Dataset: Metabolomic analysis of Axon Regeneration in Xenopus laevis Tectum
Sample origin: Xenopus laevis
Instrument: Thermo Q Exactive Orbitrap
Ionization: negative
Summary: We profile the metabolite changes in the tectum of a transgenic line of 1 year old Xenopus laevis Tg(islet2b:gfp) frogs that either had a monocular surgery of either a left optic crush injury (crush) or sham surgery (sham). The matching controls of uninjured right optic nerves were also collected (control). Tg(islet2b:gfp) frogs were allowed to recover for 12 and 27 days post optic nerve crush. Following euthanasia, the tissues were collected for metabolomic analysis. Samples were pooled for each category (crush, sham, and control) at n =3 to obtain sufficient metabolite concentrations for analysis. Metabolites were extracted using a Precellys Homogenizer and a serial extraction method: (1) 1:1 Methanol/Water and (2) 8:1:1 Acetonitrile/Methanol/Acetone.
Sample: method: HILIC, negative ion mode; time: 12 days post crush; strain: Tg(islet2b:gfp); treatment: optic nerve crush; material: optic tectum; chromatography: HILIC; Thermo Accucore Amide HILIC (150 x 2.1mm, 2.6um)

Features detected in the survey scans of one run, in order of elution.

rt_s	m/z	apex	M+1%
886	72.942	4.6e3	-
886	254.997	4.6e3	-
886	278.073	4.4e3	-
886	162.902	4.4e3	-
887	136.891	2.4e4	-
890	132.867	2.7e4	-
896	134.864	3.4e4	-
896	140.912	9.2e3	-
896	129.975	5.1e3	-
896	137.891	4.4e3	-
897	188.897	2.4e4	-
897	135.894	1.1e4	-
898	128.959	3.7e4	-
898	94.989	2.8e4	-
898	221.852	2.5e4	-
898	160.841	2.4e4	-
898	102.956	2.1e4	-
898	162.842	8.9e3	-
898	106.022	7.5e3	-
900	134.864	9.7e4	-
900	182.022	2.6e4	-
900	190.894	2.4e4	-
900	132.899	9.4e3	-
